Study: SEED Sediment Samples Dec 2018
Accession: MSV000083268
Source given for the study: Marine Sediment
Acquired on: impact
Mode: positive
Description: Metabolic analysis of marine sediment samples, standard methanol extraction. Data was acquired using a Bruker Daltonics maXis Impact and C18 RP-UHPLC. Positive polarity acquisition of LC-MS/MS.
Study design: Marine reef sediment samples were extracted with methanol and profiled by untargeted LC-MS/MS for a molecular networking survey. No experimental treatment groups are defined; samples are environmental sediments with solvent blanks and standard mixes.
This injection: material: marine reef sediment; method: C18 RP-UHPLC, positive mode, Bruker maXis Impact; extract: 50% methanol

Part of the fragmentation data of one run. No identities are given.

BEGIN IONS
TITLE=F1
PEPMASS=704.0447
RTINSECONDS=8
644.012 100
602.024 11
645.008 9
622.038 5
END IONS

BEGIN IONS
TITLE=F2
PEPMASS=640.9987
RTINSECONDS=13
410.922 100
412.919 94
296.942 73
411.926 57
524.905 54
430.928 43
332.964 40
429.938 37
297.947 36
525.909 34
314.952 33
334.960 32
182.958 30
316.951 30
526.905 28
218.978 27
414.920 27
602.024 25
446.940 25
638.880 24
543.916 24
527.914 21
216.947 21
448.940 21
447.951 21
298.941 21
413.916 21
219.984 19
END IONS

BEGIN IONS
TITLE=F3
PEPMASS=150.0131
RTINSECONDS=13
68.982 100
86.992 93
110.007 81
128.018 50
96.988 32
105.002 22
82.014 20
70.979 17
66.019 17
69.982 12
111.009 12
88.989 11
100.023 11
129.018 7
87.993 6
112.006 6
97.988 5
146.029 5
106.003 4
END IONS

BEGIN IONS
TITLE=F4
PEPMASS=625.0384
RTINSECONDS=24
622.029 100
623.031 18
540.006 11
477.988 4
END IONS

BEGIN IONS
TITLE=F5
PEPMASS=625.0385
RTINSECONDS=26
622.029 100
623.032 18
540.005 12
477.988 4
END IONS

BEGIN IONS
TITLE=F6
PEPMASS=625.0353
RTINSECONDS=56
622.029 100
623.031 18
540.006 11
477.989 5
558.017 4
END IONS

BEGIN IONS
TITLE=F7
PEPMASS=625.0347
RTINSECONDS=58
622.029 100
623.032 19
540.006 11
END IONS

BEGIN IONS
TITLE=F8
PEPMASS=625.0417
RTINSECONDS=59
622.029 100
623.032 18
540.006 10
477.988 4
END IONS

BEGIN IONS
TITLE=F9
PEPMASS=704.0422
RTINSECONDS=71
644.008 100
645.016 16
602.019 13
685.983 5
END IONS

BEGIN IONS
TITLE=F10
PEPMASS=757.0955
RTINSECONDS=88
644.010 100
136.073 17
645.012 12
END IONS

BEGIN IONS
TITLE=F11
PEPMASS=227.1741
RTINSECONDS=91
114.090 100
227.174 52
96.080 11
209.163 8
113.108 6
79.053 5
115.096 5
END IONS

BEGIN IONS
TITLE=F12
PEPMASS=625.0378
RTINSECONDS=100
622.029 100
623.031 19
540.006 11
END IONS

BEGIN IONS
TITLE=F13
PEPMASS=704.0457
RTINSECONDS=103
644.011 100
602.025 10
645.013 9
622.046 5
END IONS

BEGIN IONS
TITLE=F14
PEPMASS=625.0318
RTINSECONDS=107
622.028 100
623.031 18
540.005 11
477.990 4
END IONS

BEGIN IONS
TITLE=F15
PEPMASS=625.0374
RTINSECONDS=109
622.029 100
623.031 18
540.006 11
477.989 4
END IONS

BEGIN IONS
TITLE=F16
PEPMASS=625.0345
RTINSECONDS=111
622.029 100
623.032 19
540.006 11
477.988 4
END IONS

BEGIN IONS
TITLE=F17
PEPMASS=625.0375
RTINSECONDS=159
622.029 100
623.032 18
540.006 11
END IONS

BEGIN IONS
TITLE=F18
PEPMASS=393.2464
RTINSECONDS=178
393.247 100
391.190 5
149.023 5
END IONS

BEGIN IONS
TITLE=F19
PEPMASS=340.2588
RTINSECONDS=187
209.164 100
114.090 76
322.248 64
340.259 50
227.174 46
96.080 31
113.106 24
226.190 17
210.166 13
323.250 13
228.175 6
115.093 5
END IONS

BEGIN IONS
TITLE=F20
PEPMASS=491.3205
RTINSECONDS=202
491.319 100
489.306 17
223.101 3
318.957 2
END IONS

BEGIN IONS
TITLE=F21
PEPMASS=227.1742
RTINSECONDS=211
114.090 100
96.079 18
79.053 10
209.160 9
227.174 5
115.095 4
END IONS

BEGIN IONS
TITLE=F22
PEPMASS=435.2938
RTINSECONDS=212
435.295 100
435.221 12
END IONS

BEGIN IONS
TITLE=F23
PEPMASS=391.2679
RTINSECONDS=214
391.268 100
149.021 9
END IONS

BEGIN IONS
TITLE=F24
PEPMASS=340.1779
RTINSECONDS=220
89.060 100
145.016 56
END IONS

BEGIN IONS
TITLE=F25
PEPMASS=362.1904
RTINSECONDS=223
362.191 100
359.687 33
89.057 25
321.667 18
133.084 17
197.096 16
294.182 13
251.083 12
END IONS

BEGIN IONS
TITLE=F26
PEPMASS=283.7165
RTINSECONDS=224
114.090 100
209.163 16
96.080 12
113.106 9
115.094 7
227.174 6
END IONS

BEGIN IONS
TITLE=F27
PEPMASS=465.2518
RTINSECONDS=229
465.247 100
462.241 28
462.740 17
133.085 7
393.210 7
243.098 6
405.212 6
449.244 6
440.228 6
437.237 6
349.179 6
89.057 5
418.213 5
463.193 5
217.104 4
463.241 4
163.074 4
END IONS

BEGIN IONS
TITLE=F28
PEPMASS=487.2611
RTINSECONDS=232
487.261 100
484.252 25
265.083 7
484.758 6
133.085 5
405.216 5
437.243 4
89.057 4
485.253 4
485.189 3
139.110 3
END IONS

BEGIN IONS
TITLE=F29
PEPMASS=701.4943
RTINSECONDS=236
701.494 100
644.008 8
END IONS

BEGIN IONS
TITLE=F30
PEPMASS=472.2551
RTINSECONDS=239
472.256 100
89.058 12
469.744 10
133.087 7
210.144 6
218.097 6
146.063 5
END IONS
